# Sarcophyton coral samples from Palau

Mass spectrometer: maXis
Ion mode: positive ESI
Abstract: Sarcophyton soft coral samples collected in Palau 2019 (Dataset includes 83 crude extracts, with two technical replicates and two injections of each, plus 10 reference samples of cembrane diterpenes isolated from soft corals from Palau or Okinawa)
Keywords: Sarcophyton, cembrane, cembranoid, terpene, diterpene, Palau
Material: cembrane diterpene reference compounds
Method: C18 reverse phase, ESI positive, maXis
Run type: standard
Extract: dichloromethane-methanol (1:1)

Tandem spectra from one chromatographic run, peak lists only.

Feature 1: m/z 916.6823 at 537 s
104.075   328
184.053   350
222.963   55
243.034   40
341.199   74
433.305   64
451.251   48
492.380   71
510.386   341
511.389   121
512.384   66
519.778   44
530.536   52
548.537   55
898.672   141
899.660   54
914.643   49
916.680   999

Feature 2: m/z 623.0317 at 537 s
289.930   60
331.944   98
333.938   40
351.950   78
353.947   36
393.963   178
413.971   119
415.965   100
455.981   152
457.976   49
475.989   183
477.985   305
478.982   37
540.004   822
541.007   81
558.014   243
559.019   38
623.032   999

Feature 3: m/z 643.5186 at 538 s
64.939   33
81.036   39
91.020   40
95.054   32
109.073   33
119.055   30
121.077   44
138.005   36
143.055   31
162.883   46
184.867   60
200.933   50
245.212   32
256.245   35
262.238   479
263.243   151
264.252   69
280.251   234
284.803   50
301.200   35
334.298   61
339.187   62
352.794   32
403.203   33
446.719   54
500.478   999
501.481   286
502.495   96
518.490   914
519.494   245
520.502   168
522.529   45
625.508   57
627.452   32
640.410   36
641.417   130

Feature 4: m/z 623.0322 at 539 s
125.964   38
289.928   42
311.936   37
331.944   106
351.949   70
353.948   35
373.957   43
393.963   195
413.971   111
415.965   125
455.983   148
457.977   56
475.990   184
477.985   294
540.004   840
541.009   89
558.017   264
623.032   999

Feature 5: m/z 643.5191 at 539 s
69.035   33
97.070   37
109.071   32
119.059   66
134.073   30
161.110   50
165.068   36
184.866   70
200.931   45
245.212   30
250.222   30
262.237   640
263.241   137
264.249   95
272.849   31
280.250   249
281.261   30
284.803   80
293.166   34
310.820   65
315.145   31
325.203   34
334.297   57
339.181   55
500.479   901
501.480   440
502.493   187
518.492   999
519.494   439
520.497   140
522.528   35
626.506   40
640.397   32
641.426   125
641.506   35

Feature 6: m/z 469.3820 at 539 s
162.884   70
184.870   140
185.868   125
284.798   186
467.320   44
469.382   999

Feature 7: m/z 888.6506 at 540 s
104.076   345
154.986   41
184.053   101
200.929   36
222.073   36
253.244   35
284.797   36
317.172   53
323.103   37
369.785   55
387.203   42
464.347   58
482.357   249
483.351   69
484.366   41
492.375   70
510.389   273
511.392   137
512.422   37
544.319   71
572.354   57
701.610   64
870.567   37
870.652   76
871.647   56
886.630   89
888.653   999

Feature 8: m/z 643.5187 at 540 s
81.037   55
93.034   34
94.034   44
97.071   73
119.056   39
126.006   59
184.867   123
226.857   31
242.828   36
244.828   34
245.208   49
256.246   47
262.238   846
263.241   95
264.254   62
280.251   262
281.253   35
284.798   91
339.179   43
341.201   41
346.773   53
500.478   999
501.481   308
502.493   130
518.489   898
519.493   459
520.499   121
625.512   43
641.417   153

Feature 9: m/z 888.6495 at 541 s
104.075   289
133.074   43
184.052   272
222.070   51
284.799   54
400.892   39
446.706   36
464.352   61
482.356   163
483.358   92
492.402   31
510.391   243
511.401   86
544.303   92
547.651   41
572.351   56
701.602   71
870.648   67
871.649   67
888.651   999

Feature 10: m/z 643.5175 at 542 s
83.051   59
126.004   74
133.074   69
184.868   108
185.867   40
191.083   30
242.830   42
256.244   47
262.239   658
263.242   115
264.253   42
280.250   277
281.259   55
284.801   49
334.304   46
339.182   54
355.181   38
385.249   34
500.478   999
501.482   377
502.493   122
503.498   48
518.492   991
519.493   405
520.499   103
641.415   61

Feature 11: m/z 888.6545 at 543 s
104.077   463
126.008   35
184.052   298
184.867   67
185.055   35
226.933   34
284.801   74
287.076   35
482.355   318
483.358   71
492.382   36
510.390   165
511.388   144
544.305   35
572.346   47
701.611   83
870.555   38
870.640   67
871.634   53
886.634   33
888.649   999

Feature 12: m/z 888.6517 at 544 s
104.076   483
184.051   436
184.865   75
185.057   43
207.979   72
216.904   44
242.832   44
333.265   37
339.190   36
352.793   59
433.327   35
446.705   42
448.719   37
464.350   69
465.352   35
482.352   398
483.361   73
493.383   38
510.390   384
511.396   170
512.393   54
544.314   53
564.333   36
572.347   51
609.614   35
685.616   39
687.484   45
688.709   38
701.610   98
702.580   44
702.623   66
869.576   35
870.647   80
871.639   79
872.658   35
888.653   999

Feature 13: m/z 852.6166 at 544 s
132.075   74
132.958   60
137.034   56
141.144   67
163.083   58
169.177   65
171.091   72
177.068   55
184.052   133
284.798   86
327.311   56
355.183   55
384.744   56
399.312   56
428.320   101
445.713   57
446.712   115
447.713   79
512.342   64
585.336   55
667.602   999
668.606   631
669.598   119
687.482   106
849.620   142
850.607   105
850.664   73

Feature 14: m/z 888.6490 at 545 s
104.076   748
105.079   54
162.881   56
184.053   346
190.879   73
284.801   126
285.799   56
341.200   50
344.763   43
357.199   47
379.901   43
464.343   62
465.340   54
482.358   327
483.357   89
492.377   118
497.361   41
510.388   391
511.387   100
544.308   95
545.311   46
546.632   53
701.606   136
702.611   56
870.648   70
871.646   83
886.620   67
888.648   999

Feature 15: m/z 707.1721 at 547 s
184.867   37
185.872   23
226.938   27
284.803   87
284.996   27
300.064   24
339.179   54
346.781   54
352.790   25
357.058   23
361.017   32
431.077   28
446.710   21
639.424   26
705.461   46
707.169   999

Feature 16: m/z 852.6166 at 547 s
71.047   67
85.069   136
105.040   48
184.869   84
211.082   54
226.933   81
284.806   107
285.800   61
328.310   103
352.799   60
369.187   52
428.302   60
429.321   47
465.730   51
665.608   48
667.607   999
668.608   516
669.608   100
687.492   86
707.188   49
709.174   49
850.589   49

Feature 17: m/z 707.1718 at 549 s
184.868   13
200.935   5
223.044   8
224.051   7
225.049   6
281.038   6
284.803   10
299.044   5
300.049   8
301.046   13
341.007   5
355.059   15
356.064   12
357.058   23
358.055   10
360.017   10
361.018   10
705.447   6
707.171   999

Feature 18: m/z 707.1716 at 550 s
147.094   13
184.869   31
200.934   13
205.029   14
216.904   14
223.045   15
226.927   16
262.237   14
272.154   12
283.026   15
284.804   34
299.047   20
325.202   15
326.129   17
326.797   12
339.185   25
343.222   15
343.763   12
346.774   17
355.065   25
357.061   24
369.161   17
371.085   12
705.459   19
707.171   999

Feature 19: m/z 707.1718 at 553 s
184.868   212
200.934   144
242.831   47
284.800   99
285.129   46
285.807   51
326.811   44
339.182   40
341.200   48
356.058   45
357.194   65
373.180   58
421.257   42
641.428   41
704.465   49
705.477   45
707.173   999

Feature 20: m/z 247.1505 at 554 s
83.028   70
124.058   999
128.038   50
148.062   301
163.061   60
165.090   97
189.095   103
229.885   55

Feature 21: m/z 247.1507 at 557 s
107.030   65
121.929   53
124.058   999
125.061   98
136.962   47
145.937   48
148.062   296
165.093   106

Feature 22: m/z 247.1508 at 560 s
83.027   81
107.029   127
124.059   999
125.060   58
134.045   45
148.063   410
173.079   50

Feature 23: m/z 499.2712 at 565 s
80.914   44
107.941   27
162.886   39
184.868   119
226.933   44
242.831   27
284.800   64
300.309   29
497.276   34
497.380   34
499.271   999

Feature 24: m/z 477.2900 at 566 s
147.091   138
184.866   51
253.027   999
254.030   101
271.040   84
309.093   638
310.095   159
311.099   34
327.102   70
341.194   31
365.158   291
366.160   58
461.251   48

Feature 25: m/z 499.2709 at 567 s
90.944   26
132.967   20
151.050   23
162.883   33
184.868   117
185.867   27
235.119   21
284.799   55
497.375   29
499.272   999

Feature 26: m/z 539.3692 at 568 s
82.910   70
123.052   77
147.094   60
151.087   59
175.090   97
176.097   79
184.868   485
189.105   79
200.933   148
253.030   389
254.021   57
256.252   63
264.255   101
281.282   131
282.265   744
283.267   169
284.800   58
299.042   63
299.186   68
299.294   185
309.094   238
310.098   124
311.289   58
317.201   371
327.101   62
339.181   207
343.213   60
365.161   470
366.158   64
421.206   56
497.283   67
499.270   999
500.273   368
537.245   91
537.342   60
539.370   180

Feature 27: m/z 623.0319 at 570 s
289.930   49
329.947   36
331.944   109
351.951   66
353.944   41
393.962   167
395.956   36
413.970   130
415.964   111
455.982   137
457.978   39
475.990   186
477.984   307
478.981   46
540.004   876
541.007   88
558.015   271
623.032   999

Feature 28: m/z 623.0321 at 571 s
269.922   37
289.931   61
290.915   41
291.925   40
331.943   105
333.938   35
351.952   68
353.945   46
373.955   40
393.963   200
395.959   40
413.970   106
415.967   116
455.983   189
457.978   50
475.990   191
477.984   308
478.982   38
540.004   842
541.006   80
558.015   260
559.019   39
623.031   999

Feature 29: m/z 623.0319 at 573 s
269.921   43
287.933   39
289.930   65
290.914   50
291.926   39
331.944   111
351.951   79
352.936   41
353.945   41
393.963   220
413.970   129
415.965   126
455.982   184
457.980   55
475.990   246
477.985   344
540.004   876
541.007   102
558.015   317
559.017   39
623.032   999

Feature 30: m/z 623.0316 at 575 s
289.929   49
329.947   34
331.942   72
333.940   34
351.950   50
393.963   180
413.971   109
415.964   102
455.984   146
457.979   59
475.990   164
477.985   295
478.981   41
540.003   754
541.005   88
558.015   260
623.032   999

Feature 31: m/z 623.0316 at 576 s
287.933   36
289.928   51
331.943   88
333.940   39
351.950   71
353.947   40
393.962   185
413.970   112
415.966   121
455.983   152
457.980   48
475.988   197
477.985   296
540.004   806
541.005   91
558.014   262
623.032   999

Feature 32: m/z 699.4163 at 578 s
90.943   8
161.994   8
177.104   18
184.867   23
226.934   19
282.808   8
284.799   15
339.179   16
341.012   10
342.761   13
346.787   10
371.177   11
382.788   8
495.262   149
496.262   56
497.270   9
513.270   8
514.276   12
697.514   10
699.416   999

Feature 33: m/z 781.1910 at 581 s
73.012   8
80.914   6
147.044   6
149.020   9
167.040   6
168.032   6
184.866   8
223.045   14
224.050   6
225.030   8
281.039   12
282.041   10
284.797   24
299.052   20
300.053   18
301.052   17
302.049   6
303.040   6
342.005   8
352.785   10
353.161   6
355.058   37
356.063   28
357.060   46
358.059   15
359.018   13
360.022   11
361.016   12
371.089   15
372.095   10
373.091   17
430.095   6
431.078   8
778.553   6
779.502   12
781.192   999

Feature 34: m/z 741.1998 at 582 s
73.010   126
147.041   156
149.020   230
167.032   253
184.866   60
207.012   48
221.067   193
225.025   230
239.078   270
241.076   61
266.982   45
281.037   376
282.040   70
283.035   61
284.799   52
284.996   86
299.049   999
300.050   157
301.044   75
326.954   99
341.007   216
342.008   55
343.007   80
344.971   119
345.969   42
355.064   128
356.060   56
359.020   480
360.020   136
361.012   103
415.030   216
416.028   118
417.027   54
429.084   162
431.080   65
739.539   45

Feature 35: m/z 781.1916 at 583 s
73.012   9
80.913   7
167.032   19
184.868   13
200.935   8
223.046   25
223.074   8
224.048   10
225.029   10
226.028   7
226.933   9
283.037   7
284.804   20
284.994   18
286.000   9
286.996   8
299.049   31
300.046   11
301.048   18
341.007   14
342.010   11
342.758   7
352.789   11
355.060   43
356.061   29
357.058   53
358.062   12
359.020   18
360.024   9
361.023   12
371.098   10
372.094   8
431.079   9
447.103   7
777.526   7
781.191   999

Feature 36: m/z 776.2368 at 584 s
73.012   356
107.935   194
167.029   191
184.053   902
184.868   307
190.878   271
223.049   385
224.043   242
225.028   220
269.967   186
281.039   602
284.792   256
284.998   445
286.000   172
299.053   508
300.052   547
336.057   172
341.009   382
344.761   230
355.059   999
356.062   939
357.062   387
359.016   934
360.017   186
371.095   619
372.093   235
375.281   191
415.039   247
429.079   385
431.085   273
442.904   174
445.127   266
469.313   174
731.509   203
773.622   426
774.613   210

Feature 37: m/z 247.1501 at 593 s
83.027   36
107.029   105
124.059   999
125.060   67
148.062   107
165.090   76
192.121   51

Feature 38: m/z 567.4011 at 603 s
123.052   159
127.049   164
133.074   99
135.053   119
135.091   61
137.070   88
149.072   111
161.074   186
171.096   71
175.090   319
177.106   132
184.870   154
187.088   71
189.108   353
195.117   86
241.145   131
271.190   63
281.175   147
281.279   78
282.266   645
283.267   110
284.799   110
299.189   241
299.289   111
302.296   66
309.308   78
310.297   550
311.304   122
317.200   875
318.202   149
339.183   429
340.182   136
341.196   81
564.607   185
565.609   74
567.403   999

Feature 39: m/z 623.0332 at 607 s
125.964   36
269.924   43
289.929   47
290.914   41
331.944   92
333.938   46
349.958   41
351.952   54
353.948   43
373.958   47
393.963   205
413.972   130
415.967   136
455.983   167
457.979   50
475.989   173
477.984   342
540.004   859
541.006   89
558.016   274
623.032   999

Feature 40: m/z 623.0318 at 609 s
269.921   34
289.929   54
291.926   41
311.933   36
331.941   89
333.940   37
351.951   85
393.964   154
413.970   105
415.965   100
455.981   141
457.983   42
475.989   141
477.985   253
540.003   781
541.007   76
558.015   284
623.033   999
